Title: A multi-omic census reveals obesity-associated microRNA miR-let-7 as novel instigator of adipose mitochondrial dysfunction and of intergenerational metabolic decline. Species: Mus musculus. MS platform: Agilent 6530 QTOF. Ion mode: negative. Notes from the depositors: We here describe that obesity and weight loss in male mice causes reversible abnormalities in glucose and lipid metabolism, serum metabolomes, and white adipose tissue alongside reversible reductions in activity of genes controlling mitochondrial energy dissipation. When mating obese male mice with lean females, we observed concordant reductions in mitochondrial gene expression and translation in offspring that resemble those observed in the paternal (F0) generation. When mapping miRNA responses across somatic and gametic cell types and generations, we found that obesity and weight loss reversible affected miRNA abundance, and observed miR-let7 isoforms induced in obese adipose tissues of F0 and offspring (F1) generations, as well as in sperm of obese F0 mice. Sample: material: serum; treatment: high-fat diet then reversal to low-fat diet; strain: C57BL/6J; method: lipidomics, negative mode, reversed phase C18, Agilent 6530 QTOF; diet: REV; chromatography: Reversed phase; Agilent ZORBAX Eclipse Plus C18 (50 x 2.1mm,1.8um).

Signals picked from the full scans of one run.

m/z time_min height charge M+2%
155.001 0.08 1.7e3 - -
309.174 0.10 2.3e3 - -
500.168 0.12 1.3e3 - -
306.026 0.18 1.7e3 - -
181.009 0.18 1.2e3 - -
430.156 0.18 1.6e3 - -
301.007 0.18 1.3e3 - -
422.140 0.20 1.6e3 - -
455.106 0.20 1.5e3 - -
240.976 0.20 1.2e3 - -
253.029 0.22 1.4e3 - -
423.143 0.22 1.4e3 1 -
217.121 0.24 2.0e3 - -
225.002 0.25 2.9e3 - -
441.001 0.25 1.1e3 - -
221.008 0.26 1.5e3 - -
113.990 0.26 1.4e3 - -
195.990 0.26 1.3e3 - -
1040.039 0.30 2.1e3 - -
958.970 0.62 1.8e3 - -
113.071 0.62 1.5e3 - -
197.963 0.76 2.7e3 - -
374.993 0.76 2.5e3 - -
627.016 0.76 1.9e3 - -
499.172 0.76 3.5e3 - -
421.159 0.76 2.5e3 - -
456.994 0.76 1.6e3 - -
423.152 0.76 1.5e3 - -
138.019 0.76 1.5e3 - -
314.979 0.76 1.2e3 - -
136.862 0.76 1.1e3 - -
871.517 0.77 2.4e3 1 53
939.587 0.77 1.9e3 1 -
453.284 0.77 1.8e3 - -
132.867 0.77 1.7e3 - -
341.110 0.77 1.5e3 - -
306.026 0.77 1.4e3 - -
300.010 0.77 1.4e3 - -
538.997 0.77 1.3e3 - -
217.122 0.78 2.5e3 - -
121.032 0.78 2.0e3 - -
563.333 0.78 1.8e3 - -
619.291 0.78 1.6e3 - -
686.321 0.78 1.6e3 - -
456.218 0.78 1.3e3 - -
193.117 0.78 1.2e3 - -
821.488 0.78 1.1e3 - -
301.004 0.78 1.1e3 - -
143.022 0.79 2.8e3 - -
169.123 0.79 2.3e3 - -
403.212 0.79 2.2e3 - -
389.288 0.79 2.1e3 - -
269.214 0.79 2.0e3 - -
446.202 0.79 1.9e3 - -
134.865 0.79 1.8e3 - -
373.166 0.79 1.8e3 - -
249.149 0.79 1.6e3 - -
197.051 0.79 1.6e3 - -
621.307 0.79 1.6e3 - -
447.233 0.79 1.6e3 - -
257.176 0.79 1.6e3 - -
217.163 0.79 1.4e3 - -
386.234 0.79 1.3e3 - -
224.025 0.80 2.0e3 - -
698.318 0.80 1.4e3 - -
433.218 0.80 1.2e3 - -
410.256 0.80 1.1e3 - -
293.049 0.80 3.5e3 - -
543.351 0.80 3.2e3 1 -
777.463 0.80 1.6e3 1 -
150.999 0.80 1.5e3 - -
227.200 0.80 1.4e3 - -
181.006 0.80 1.3e3 - -
481.186 0.80 1.2e3 - -
218.932 0.81 2.3e3 - -
335.218 0.81 1.6e3 - -
326.180 0.81 1.5e3 - -
233.152 0.82 3.6e3 - -
377.154 0.82 2.4e3 - -
309.181 0.82 2.3e3 - -
113.989 0.82 1.9e3 - -
733.438 0.82 1.8e3 - -
375.179 0.82 1.6e3 - -
499.325 0.82 1.4e3 - -
415.305 0.82 1.3e3 - -
255.014 0.82 1.2e3 - -
315.253 0.82 1.1e3 - -
353.205 0.83 2.5e3 - -
155.001 0.83 1.7e3 - -
283.033 0.83 1.7e3 - -
421.239 0.83 1.5e3 - -
503.311 0.83 1.3e3 - -
608.317 0.84 1.3e3 - -
146.973 0.84 1.3e3 - -
962.024 0.85 3.6e3 - -
1051.948 0.85 2.3e3 - -
337.208 0.86 2.3e3 - -
689.409 0.86 2.0e3 - -
1214.183 0.86 2.0e3 - -
1212.195 0.87 1.2e3 - -
